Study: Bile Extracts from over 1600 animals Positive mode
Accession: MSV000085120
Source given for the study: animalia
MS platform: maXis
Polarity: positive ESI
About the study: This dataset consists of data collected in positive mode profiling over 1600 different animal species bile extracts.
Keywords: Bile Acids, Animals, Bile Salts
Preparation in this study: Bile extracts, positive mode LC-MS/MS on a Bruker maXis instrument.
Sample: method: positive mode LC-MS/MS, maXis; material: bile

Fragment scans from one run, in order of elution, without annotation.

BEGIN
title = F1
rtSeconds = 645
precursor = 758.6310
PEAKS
  505.3449  100
  758.6296  89
  211.0924  71
  502.3835  39
  520.3963  38
  506.3539  32
  227.1279  21
  184.0738  21
  483.3695  19
  551.4966  18
  521.3990  15
  573.4822  15
  190.1192  14
  505.2762  13
  552.5078  12
  239.2321  12
  503.3834  10
  483.3375  10
  621.4831  10
  208.1279  8
  209.0790  8
  503.3303  8
END

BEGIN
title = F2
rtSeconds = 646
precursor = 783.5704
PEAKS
  783.5723  100
  527.3322  70
  184.0752  36
  528.3414  26
  235.0936  22
  644.5213  22
  528.3072  20
  643.5244  17
  781.5952  14
  146.9743  13
  645.5377  12
  780.5774  12
  233.0723  12
  218.1589  12
  644.4467  11
  529.3586  11
  529.3302  11
  780.6202  11
  301.2080  10
  109.1057  9
  551.4661  8
  527.2527  8
END

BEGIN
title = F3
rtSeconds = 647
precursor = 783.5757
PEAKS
  783.5769  100
  527.3329  56
  528.3379  33
  184.0708  28
  301.2158  21
  643.5284  20
  529.3416  18
  235.1019  18
  781.6275  17
  233.0701  14
  548.4391  13
  644.4588  13
  214.1429  12
  530.4117  10
  528.2941  10
  645.5332  10
  781.5671  10
  644.5427  9
  780.5934  9
  575.5048  8
  214.1221  8
  177.1603  7
END

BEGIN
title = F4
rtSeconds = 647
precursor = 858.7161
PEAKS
  858.7191  100
  856.7252  51
  551.5060  17
  855.6512  17
  854.7228  16
  290.2134  15
  602.4662  15
  855.7468  13
  856.6097  12
  239.2370  11
  310.1554  11
  262.1906  9
  602.4182  9
  309.1315  8
  604.3953  7
  854.6517  7
  856.5485  7
  262.1543  7
  855.4903  7
  721.5852  7
  311.1461  6
  605.4316  6
END

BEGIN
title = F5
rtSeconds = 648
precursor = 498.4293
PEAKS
  498.4294  100
  232.1335  43
  158.9646  9
  233.1355  8
  197.0643  3
END

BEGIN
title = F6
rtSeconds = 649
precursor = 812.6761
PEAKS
  812.6741  100
  184.0708  16
  810.5222  15
  810.6501  12
  809.6159  10
  810.5970  10
  146.9858  9
  262.1639  9
  793.5010  9
  558.4373  7
  808.6625  7
  559.3758  7
  531.3727  7
  674.6271  7
  246.1531  6
  264.2676  6
  457.2282  6
  605.5108  6
  193.1189  6
  301.2174  6
  810.7014  6
  625.4874  6
END

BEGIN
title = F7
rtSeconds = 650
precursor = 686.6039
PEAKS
  686.6017  100
  619.5275  26
  616.5618  21
  617.5111  17
  620.5269  14
  317.2044  9
  618.5118  7
  618.5649  5
  683.5327  4
  619.4225  4
  621.5358  3
  684.5908  2
  615.5103  2
  684.5407  2
  318.2163  2
  683.4227  2
  327.2083  2
  619.3317  1
  643.4726  1
  317.1582  1
  620.4359  1
  431.3060  1
END

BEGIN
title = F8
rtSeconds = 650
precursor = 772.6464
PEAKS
  772.6474  100
  516.4055  34
  534.4127  27
  204.1389  24
  517.4083  11
  535.4169  10
  296.1849  7
  222.1473  6
  517.3567  5
  769.6076  4
  205.1354  4
  770.6084  4
  536.4330  4
  770.6440  4
  278.1728  3
  551.5038  2
  313.2761  2
  516.2631  2
  769.5225  2
  770.5252  2
  223.0934  2
  704.6140  2
END

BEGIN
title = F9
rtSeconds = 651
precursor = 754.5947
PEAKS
  686.6029  100
  688.6218  63
  687.6133  46
  619.5224  32
  689.6242  24
  620.5317  22
  616.5546  13
  520.4034  11
  688.4875  10
  184.0767  7
  617.4952  7
  617.5372  6
  502.3864  5
  502.3330  5
  690.6236  5
  520.3655  5
  619.4475  4
  618.5389  4
  708.5667  3
  689.5471  3
  683.5240  3
  689.4988  3
END

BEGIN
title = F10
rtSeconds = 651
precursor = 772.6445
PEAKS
  772.6450  100
  516.4049  42
  534.4122  34
  204.1372  24
  517.4099  13
  535.4190  13
  222.1443  7
  296.1840  5
  278.1754  4
  769.6081  4
  770.6183  4
  551.4998  4
  239.2350  3
  205.1408  3
  536.4222  3
  534.3176  3
  518.3981  2
  313.2717  2
  535.3219  2
  223.1545  1
  314.2763  1
  516.2759  1
END

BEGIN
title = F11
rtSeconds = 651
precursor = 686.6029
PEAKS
  686.6055  100
  619.5282  67
  620.5308  23
  616.5640  8
  617.5221  8
  317.2075  7
  620.4601  4
  621.5311  3
  620.4028  2
  683.5704  2
  618.5026  2
  619.3442  2
  318.2047  2
  683.4789  2
  329.2399  1
  317.1679  1
END

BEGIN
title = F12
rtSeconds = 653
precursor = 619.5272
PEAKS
  619.5256  100
  616.5679  46
  264.2664  41
  617.5633  33
  540.0091  28
  265.2728  16
  477.9930  14
  252.2683  14
  282.2807  13
  236.2337  12
  413.9812  10
  262.2431  10
  331.9528  10
  477.9666  9
  604.5894  7
  558.0205  7
  475.9726  6
  291.9403  6
  353.9385  6
  253.1447  6
  247.9320  6
  280.2625  5
END

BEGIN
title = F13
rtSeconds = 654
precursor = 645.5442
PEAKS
  264.2656  100
  645.5453  56
  265.2679  20
  282.2760  16
  252.2679  12
  643.5210  9
  642.5855  7
  628.6101  5
  643.5842  5
  253.2727  4
  283.2804  4
  253.2430  4
  175.1467  3
  147.1177  3
  347.3538  3
  342.2834  2
  280.1338  2
  630.5972  2
  265.1599  2
  163.1071  2
  280.2236  2
  283.2409  2
END

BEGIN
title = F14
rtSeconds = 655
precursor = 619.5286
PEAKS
  619.5273  100
  264.2661  55
  616.5634  37
  540.0137  34
  617.5672  29
  265.2743  13
  617.5223  11
  252.2731  11
  558.0259  11
  616.4704  9
  476.0003  9
  284.2966  8
  455.9995  8
  282.2698  8
  253.1330  8
  617.4543  7
  477.9789  7
  107.0925  7
  539.8899  6
  415.9703  6
  455.9264  6
  142.0202  6
END

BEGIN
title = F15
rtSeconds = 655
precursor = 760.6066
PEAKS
  760.6099  100
  210.1102  81
  504.3698  48
  758.6345  20
  505.3568  18
  689.6304  13
  211.1002  10
  520.3918  8
  502.3929  8
  170.1183  7
  282.1676  6
  551.5052  6
  506.3579  6
  184.0758  5
  552.5154  5
  688.6213  4
  621.4783  4
  504.2728  4
  503.3926  4
  505.3045  4
  239.2346  4
  188.1268  3
END

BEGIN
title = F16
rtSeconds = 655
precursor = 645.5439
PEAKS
  264.2697  100
  645.5428  87
  282.2830  24
  265.2685  19
  643.5366  10
  253.2733  9
  252.2602  8
  642.5845  8
  643.5779  6
  282.2102  4
  628.6058  4
  237.1846  4
  642.5182  3
  279.1950  3
  610.5172  3
  630.5609  3
  610.5754  3
  598.5981  3
END

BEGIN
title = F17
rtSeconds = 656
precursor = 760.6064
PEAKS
  760.6036  100
  210.1095  78
  504.3666  52
  505.3560  18
  211.1102  12
  758.6339  11
  689.6208  10
  520.3949  10
  164.0079  9
  184.0681  6
  621.4858  6
  688.6154  6
  502.3926  6
  551.4965  5
  504.2571  5
  170.1212  5
  689.5716  4
  120.9670  4
  506.3474  4
  692.6158  4
  757.6115  3
  621.4387  3
END

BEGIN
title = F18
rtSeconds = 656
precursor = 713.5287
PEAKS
  645.5416  100
  646.5416  51
  646.4810  12
  647.5409  10
  347.1807  7
  645.3350  6
  644.5187  5
  711.5565  4
  643.5424  4
  710.5894  4
  161.1302  3
  328.2263  3
  167.0718  2
  461.3084  2
  120.0862  2
  202.1568  2
  369.3453  2
  348.2521  2
  116.0488  2
  710.5449  2
  163.1537  2
END

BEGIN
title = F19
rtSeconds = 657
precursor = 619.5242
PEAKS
  264.2676  100
  619.5236  86
  616.5681  38
  617.5767  33
  477.9845  27
  539.9897  23
  250.2563  18
  252.2613  15
  265.2787  15
  282.2839  15
  617.4996  14
  604.6099  14
  558.0256  12
  413.9827  10
  265.2537  10
  415.9456  9
  475.9832  9
  225.1189  9
  125.9919  8
  236.2341  8
  233.2296  8
  393.9631  8
END

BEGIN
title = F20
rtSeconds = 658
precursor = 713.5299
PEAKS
  645.5412  100
  646.5399  53
  647.5461  13
  646.4677  10
  643.5167  10
  713.5389  9
  347.1797  8
  327.2133  5
  648.5435  4
  135.1117  4
  710.6053  3
  645.3816  3
  711.5754  3
  656.5947  3
  105.0709  3
  644.5198  3
  347.1261  3
  551.5078  3
  711.4112  3
  299.2161  2
  149.1358  2
  230.1221  2
END

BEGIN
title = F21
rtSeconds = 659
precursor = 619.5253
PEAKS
  264.2635  100
  540.0078  60
  619.5273  60
  250.2529  44
  616.5606  39
  265.2738  24
  251.2502  16
  478.0038  16
  282.2777  16
  617.5756  16
  393.9729  15
  250.2243  15
  238.2570  14
  252.2568  13
  476.0034  12
  125.9937  11
  264.2148  11
  616.4974  10
  236.2359  10
  617.5024  10
  539.9423  9
  457.9492  9
END

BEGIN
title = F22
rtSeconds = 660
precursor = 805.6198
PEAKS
  805.6165  100
  255.1157  29
  549.3737  24
  671.5397  8
  803.5994  8
  550.3737  8
  801.6476  8
  802.5986  8
  802.6598  6
  256.1324  6
  255.0739  6
  551.5054  5
  527.3886  4
  155.1030  4
  184.0490  4
  547.4014  4
  184.0797  4
  672.5433  3
  528.3890  3
  551.3735  3
  253.1041  3
  549.2240  2
END

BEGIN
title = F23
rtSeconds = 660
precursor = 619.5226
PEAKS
  264.2694  100
  540.0062  76
  250.2460  75
  619.5258  69
  616.5620  37
  558.0149  27
  265.2617  22
  268.2622  21
  617.4951  20
  282.2596  19
  251.2513  18
  616.6130  18
  252.2633  17
  617.5679  17
  290.9976  16
  238.2169  15
  238.2545  14
  161.1321  13
  455.9936  12
  413.9448  11
  539.8619  11
  266.2851  11
END

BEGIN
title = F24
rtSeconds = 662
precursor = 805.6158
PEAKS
  805.6146  100
  255.1204  38
  549.3745  32
  550.3654  14
  803.5938  14
  549.3272  12
  184.0735  10
  671.5588  9
  802.5524  7
  146.9805  6
  803.5402  5
  801.6740  5
  255.0817  5
  672.5709  4
  239.2374  4
  801.5891  4
  551.3948  4
  802.6794  4
  184.0379  4
  254.1328  4
  803.4612  4
  786.6483  3
END

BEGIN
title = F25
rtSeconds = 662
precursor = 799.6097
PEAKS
  249.1081  100
  543.3642  50
  516.4090  33
  204.1421  26
  660.5587  20
  516.3604  19
  542.4087  19
  662.5927  17
  542.3929  17
  661.5908  15
  663.6080  15
  517.3948  14
  542.3425  14
  250.1127  13
  534.4028  13
  547.3864  13
  551.5121  13
  561.4344  13
  543.4431  12
  184.0702  12
  662.5392  12
  544.3700  11
END

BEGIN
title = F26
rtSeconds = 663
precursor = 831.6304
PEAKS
  831.6305  100
  829.6187  61
  281.1308  41
  279.1214  36
  575.3904  27
  573.3826  23
  576.3988  17
  828.6876  12
  282.1344  12
  829.5026  11
  279.0829  10
  551.5054  10
  828.6296  9
  829.7051  9
  575.2787  8
  95.0884  7
  264.2574  7
  283.1458  7
  553.4091  7
  574.4155  7
  225.1056  7
  604.5250  6
END

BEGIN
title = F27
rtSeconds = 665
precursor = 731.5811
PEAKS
  731.5821  100
  181.0836  39
  551.5002  23
  475.3551  21
  475.3253  20
  477.3474  17
  476.3519  13
  729.5563  12
  478.3585  11
  183.1028  10
  475.2700  10
  455.3724  9
  662.6053  9
  477.3013  9
  453.3625  8
  239.2360  8
  473.3202  8
  552.5182  7
  663.5951  7
  453.3353  7
  573.4894  7
  313.2671  7
END

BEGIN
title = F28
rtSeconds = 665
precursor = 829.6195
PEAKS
  829.6183  100
  279.1204  49
  573.3796  25
  184.0692  10
  574.3766  10
  826.6907  9
  827.7017  8
  280.1216  7
  826.6436  6
  281.1434  5
  264.2728  5
  827.6387  5
  282.1332  4
  575.3651  4
  546.3875  4
  523.4644  4
  279.0252  4
  280.1895  4
  826.5569  4
  603.5405  4
  825.6669  4
  827.5640  3
END

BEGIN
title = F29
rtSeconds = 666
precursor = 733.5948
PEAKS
  733.5914  100
  731.5779  81
  477.3548  33
  181.0859  28
  475.3320  22
  476.3322  15
  573.4886  13
  239.2350  12
  453.3543  10
  455.3655  10
  475.2980  8
  551.4720  7
  731.4202  7
  731.3922  6
  478.3546  6
  552.5036  6
  365.2396  5
  183.0939  5
  123.1220  5
  662.5986  4
  184.0739  4
  365.2130  4
END

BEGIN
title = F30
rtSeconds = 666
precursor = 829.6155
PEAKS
  829.6122  100
  279.1220  60
  573.3764  28
  184.0705  15
  574.3871  12
  826.6693  10
  827.6893  9
  827.6097  9
  575.3915  8
  281.1344  8
  279.0603  6
  551.4977  6
  225.1253  6
  239.2240  6
  280.1212  6
  178.0660  5
  573.2656  5
  574.3299  5
  253.1065  4
  264.2741  4
  603.4945  4
  168.1020  4
END

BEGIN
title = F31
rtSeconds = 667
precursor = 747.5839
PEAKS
  747.5849  100
  745.5791  19
  197.0762  16
  491.3301  10
  470.3461  9
  744.6115  8
  469.3510  7
  488.3674  6
  573.4821  6
  489.3743  5
  551.5137  5
  492.3253  5
  481.2960  5
  506.3155  5
  239.2362  4
  465.3647  4
  234.1462  4
  632.6033  4
  506.4120  4
END

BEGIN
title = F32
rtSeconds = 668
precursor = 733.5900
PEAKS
  733.5896  100
  731.5779  92
  475.3351  42
  181.0863  30
  477.3540  26
  455.3731  21
  551.5039  19
  453.3542  13
  135.0031  12
  573.4811  11
  239.2352  11
  552.4970  10
  662.6196  9
  478.3587  9
  574.4716  8
  365.2276  8
  184.0795  8
  221.2253  8
  183.0983  8
  730.5656  8
  476.3467  7
  454.3599  6
END

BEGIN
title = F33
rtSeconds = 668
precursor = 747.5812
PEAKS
  747.5835  100
  197.0804  12
  491.3447  12
  745.5896  11
  744.6160  6
  492.3362  6
  745.5090  4
  463.3244  3
  744.5584  3
  745.3904  3
  745.6783  3
  165.1553  3
  273.2541  3
  196.0902  3
  175.0985  3
  146.9855  2
  370.3724  2
END

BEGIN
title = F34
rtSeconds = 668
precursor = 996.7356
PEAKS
  996.7383  100
  993.7426  13
  994.7134  13
  994.7595  9
  992.8353  7
  961.6912  5
  247.1299  5
  193.1168  5
  994.5144  4
  189.0974  4
  201.0233  4
END

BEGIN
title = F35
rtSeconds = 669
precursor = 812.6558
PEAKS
  329.2426  100
  264.2657  90
  483.2837  81
  810.6308  74
  810.4720  49
  810.5942  48
  798.6374  46
  793.4937  44
  252.2632  43
  459.2562  40
  798.6794  39
  265.2613  37
  190.9623  35
  795.4905  33
  184.0753  33
  329.2747  33
  133.0909  32
  645.5551  29
  206.0361  28
  809.6196  27
  329.1993  27
  633.6053  27
END

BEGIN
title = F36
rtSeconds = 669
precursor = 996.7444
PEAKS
  996.7366  100
  993.8177  9
  992.6906  6
  927.6919  6
  994.7538  5
  992.8273  5
  203.1833  5
  397.1819  5
  413.2501  5
  993.7238  5
  147.1200  5
  932.7188  5
  438.2077  4
  993.6770  4
  932.7727  4
  99.0789  4
  123.1212  4
  206.1646  4
  222.0796  4
  475.3044  4
  151.0591  4
  551.5108  4
END

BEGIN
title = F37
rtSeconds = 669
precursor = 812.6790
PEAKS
  812.6724  100
  329.2390  41
  810.6437  13
  810.4885  13
  264.2794  10
  810.6849  10
  459.2346  9
  265.2551  9
  809.6171  9
  810.5337  9
  195.0083  8
  767.5292  8
  793.4898  7
  457.2183  7
  184.0806  7
  645.5399  7
  560.4241  7
  230.1550  7
  184.0616  6
  614.6354  6
  483.2820  6
  556.3833  6
END

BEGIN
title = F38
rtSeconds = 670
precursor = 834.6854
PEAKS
  831.6331  100
  834.6802  94
  832.6385  67
  281.1340  42
  575.3839  31
  832.5544  24
  576.4011  22
  282.1371  17
  279.1247  16
  477.1906  11
  830.6081  11
  769.5743  9
  329.2425  8
  697.5824  7
  576.3188  7
  551.4988  7
  553.4015  7
  226.9580  7
  577.4184  6
  814.6691  6
  184.0636  6
  573.3610  6
END

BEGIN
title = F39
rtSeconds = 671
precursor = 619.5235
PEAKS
  619.5180  100
  540.0037  37
  477.9801  31
  558.0206  28
  455.9781  27
  393.9703  27
  250.2483  18
  264.2658  18
  475.9923  14
  264.2522  14
  282.2763  14
  334.9246  13
  340.3633  13
  250.1555  13
  274.9164  11
  252.2651  11
  313.2681  11
  415.9764  11
  133.1074  10
  107.0849  10
  265.2775  10
  287.9371  10
END

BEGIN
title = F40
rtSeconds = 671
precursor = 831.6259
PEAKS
  831.6252  100
  281.1354  46
  829.6180  34
  575.3921  27
  279.1201  12
  576.3972  12
  574.4041  9
  828.6297  9
  828.6817  8
  829.4990  7
  829.5304  7
  109.1014  5
  573.3727  5
  184.0704  5
  603.5302  5
  551.4851  5
  575.3089  5
  828.7561  4
  280.1507  4
  239.2467  4
  283.1581  3
  282.1306  3
END

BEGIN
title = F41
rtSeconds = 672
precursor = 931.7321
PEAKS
  931.7262  100
  929.7388  52
  928.7329  30
  927.7369  18
  226.9600  14
  928.6479  13
  675.4828  12
  381.2231  12
  382.2404  10
  353.2296  10
  294.9410  8
  647.4784  8
  677.4767  8
  929.5444  8
  551.5294  8
  235.0226  8
  333.1185  7
  927.6467  7
  238.0881  7
  673.4529  7
  192.1817  7
  674.4260  7
END

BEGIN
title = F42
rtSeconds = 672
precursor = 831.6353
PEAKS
  831.6376  100
  281.1360  46
  575.3886  28
  829.6174  22
  279.1175  13
  282.1324  13
  576.3889  12
  828.6363  10
  573.3710  9
  829.7105  7
  575.3243  6
  329.2448  5
  574.3901  5
  283.1525  5
  551.4936  5
  577.4196  4
  572.3868  4
  280.1484  4
  278.1306  4
  463.2267  4
  553.4261  4
  578.4232  4
END

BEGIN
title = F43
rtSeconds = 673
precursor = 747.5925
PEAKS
  745.5983  100
  747.5843  99
  195.1007  37
  489.3518  31
  195.0765  13
  490.3576  13
  491.3340  13
  551.4973  12
  744.5825  11
  95.0904  10
  193.0830  10
  259.2444  9
  745.4062  8
  196.1018  8
  573.4643  8
  574.4625  8
  383.2397  7
  468.3834  7
  380.2383  7
  468.3443  7
  507.3919  6
  467.3773  6
END

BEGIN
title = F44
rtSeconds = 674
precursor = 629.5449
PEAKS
  629.5464  100
  397.3571  9
  611.5947  7
  449.2932  6
  627.5364  6
  611.5606  6
  147.1186  5
  354.2529  5
  490.2512  5
END

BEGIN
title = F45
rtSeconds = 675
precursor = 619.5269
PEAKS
  619.5225  100
  540.0033  37
  455.9891  26
  477.9900  25
  558.0109  25
  264.2709  19
  264.2538  16
  282.2530  15
  616.5620  15
  616.6147  14
  251.1859  12
  371.9734  12
  265.2566  11
  369.3420  11
  250.1879  11
  288.9482  11
  250.2557  11
  352.9586  10
  475.9781  10
  268.9783  10
END

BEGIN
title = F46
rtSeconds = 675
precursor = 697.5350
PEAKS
  629.5375  100
  630.5690  91
  631.5690  25
  629.4764  22
  633.5463  16
  629.4160  12
  632.5587  10
  630.4290  8
  651.5001  6
  559.2310  6
  678.6233  6
  331.1660  5
  631.4602  5
  329.1616  5
  294.1929  5
END

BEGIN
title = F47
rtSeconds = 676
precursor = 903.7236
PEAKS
  903.7242  100
  353.2252  31
  901.6937  26
  647.4935  16
  648.4929  8
  834.6817  7
  226.9492  6
  900.6910  5
  645.4348  4
  351.2063  4
  353.1729  3
  354.2292  3
  551.5062  3
  646.4713  3
  901.5886  3
  834.5989  2
  835.6976  2
  649.4850  2
  648.3936  2
  899.7015  2
  836.6705  2
  329.2451  2
END

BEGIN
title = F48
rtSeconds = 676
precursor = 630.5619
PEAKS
  630.5658  100
  264.2679  14
  250.2498  8
  282.2743  5
  185.1282  5
  110.0977  5
  308.2813  5
  355.0788  4
END

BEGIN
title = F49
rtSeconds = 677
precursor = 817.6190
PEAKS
  817.6184  100
  267.1185  35
  561.3714  31
  814.6799  20
  815.6631  13
  814.6326  12
  551.4835  11
  813.6771  10
  813.6382  10
  329.2411  10
  562.3635  10
  815.6090  9
  268.1179  9
  563.3868  9
  239.0952  8
  751.6070  7
  815.7455  7
  798.6685  7
  747.5461  7
  814.5658  7
  815.5661  6
  749.5718  6
END

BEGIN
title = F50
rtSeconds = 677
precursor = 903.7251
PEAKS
  903.7278  100
  353.2289  19
  647.4838  15
  901.7094  14
  834.6894  8
  226.9519  6
  648.4883  6
  351.2104  4
  645.4642  4
  354.2348  4
  649.4860  3
  900.7017  3
  899.7047  2
  551.4869  2
  647.3654  2
  833.4976  2
  239.2399  2
  552.5111  2
  477.1952  2
  835.6849  2
  834.5609  2
  355.2450  2
END

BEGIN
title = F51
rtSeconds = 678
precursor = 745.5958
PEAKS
  745.5964  100
  743.5960  35
  489.3460  30
  195.0971  26
  193.0799  19
  490.3498  13
  369.3491  12
  487.3318  11
  677.6107  8
  194.0638  8
  551.5143  8
  109.1031  8
  463.3314  7
  676.6052  7
  491.3286  7
  239.2350  7
  492.3403  7
  147.1123  7
  573.4753  7
  173.1205  6
  742.5868  6
  175.1196  5
END

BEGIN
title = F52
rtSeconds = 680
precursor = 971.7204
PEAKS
  903.7328  100
  904.7320  81
  968.7648  32
  264.2668  29
  969.7795  27
  905.7115  27
  226.9466  27
  968.7115  21
  971.7265  19
  904.6284  18
  967.7726  17
  902.7177  15
  969.7056  12
  969.8729  11
  904.5173  11
  834.6885  10
  904.5537  10
  906.7516  9
  647.4717  9
  835.6965  9
  632.6354  8
  907.7095  8
END

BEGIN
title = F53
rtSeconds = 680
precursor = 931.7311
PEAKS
  929.7468  100
  931.7181  79
  226.9477  24
  196.2045  14
  353.2243  13
  381.2288  12
  928.7372  10
  648.4891  9
  927.7653  8
  379.2236  8
  927.6982  8
  121.0967  7
  647.4935  7
  551.5089  7
  673.4500  7
  158.9683  7
  675.4758  6
  552.5022  6
  673.3915  5
  354.2159  5
  647.3817  5
  677.5048  5
END

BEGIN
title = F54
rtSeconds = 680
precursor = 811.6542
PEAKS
  811.6523  100
  745.5859  28
  809.6305  19
  455.2079  17
  459.2439  16
  793.4822  15
  747.5965  14
  184.0708  12
  808.6454  11
  530.4233  10
  264.2520  10
  489.3489  9
  483.2833  9
  671.6097  8
  676.6233  8
  459.1964  8
  329.2333  7
  555.3886  7
  558.4603  7
  263.1324  7
  236.1434  7
  463.2180  7
END

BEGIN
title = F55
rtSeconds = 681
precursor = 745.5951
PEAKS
  745.5917  100
  489.3516  40
  195.0993  28
  743.5795  18
  551.4990  10
  573.4800  10
  467.3726  9
  490.3523  9
  676.6259  8
  487.3313  7
  193.0856  6
  677.6124  5
  743.4956  5
  239.2369  4
  468.3771  4
  197.0781  4
  369.3483  4
  674.6029  4
  675.5583  4
  196.1091  3
  491.3484  3
  574.4661  3
END

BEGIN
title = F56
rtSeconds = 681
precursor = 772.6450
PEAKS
  772.6422  100
  534.4100  37
  516.3917  32
  204.1381  13
  706.6420  12
  222.1387  12
  518.3796  12
  702.6183  10
  517.4094  9
  703.6419  9
  769.5640  9
  706.5923  9
  516.3401  7
  551.4720  7
  518.4125  7
  770.5790  7
  517.3259  6
  704.6308  6
  703.6043  5
  707.6259  5
  770.5396  5
  278.1446  5
END

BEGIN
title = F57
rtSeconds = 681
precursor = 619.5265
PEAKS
  540.0023  100
  264.2662  89
  477.9800  69
  477.9506  37
  558.0245  32
  391.9611  31
  457.9859  31
  265.2835  30
  393.9602  26
  558.9879  24
  617.5856  23
  539.8850  23
  282.2787  18
  617.4505  18
  266.2930  17
  475.8586  17
  111.1183  16
  415.9676  16
  135.1161  16
  247.0171  15
END

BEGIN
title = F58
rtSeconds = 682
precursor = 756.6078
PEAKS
  688.6241  100
  689.6185  60
  619.5222  27
  688.5359  18
  620.5447  16
  184.0706  16
  520.4022  13
  501.3554  10
  688.4231  8
  690.6238  8
  686.5815  8
  505.3566  7
  754.5747  7
  671.5983  6
  621.5203  6
  190.1188  5
  689.5166  5
  690.5549  5
  502.3787  5
  502.3345  4
  384.2391  4
  520.2542  4
END

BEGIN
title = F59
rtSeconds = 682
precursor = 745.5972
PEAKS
  745.5964  100
  489.3571  28
  195.0999  25
  467.3679  12
  676.6210  11
  551.5012  9
  573.4846  7
  490.3607  7
  743.5901  6
  109.1035  5
  552.4982  4
  675.6041  4
  677.6321  4
  239.2340  3
  674.6153  3
  491.3681  3
  468.3756  3
  487.3379  3
  196.1043  3
  574.4728  2
  574.5021  2
  674.5509  2
END

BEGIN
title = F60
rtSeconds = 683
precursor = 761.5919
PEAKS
  761.5894  100
  505.3540  47
  211.0954  35
  506.3531  18
  164.0078  15
  759.6179  15
  621.4935  15
  483.3713  14
  758.6232  11
  551.4877  8
  184.0764  8
  621.4583  8
  719.4648  8
  212.1032  8
  502.3722  6
  599.5106  6
  622.4877  6
  120.9680  6
  502.3994  5
  759.5132  5
  190.1217  5
  690.6436  5
END
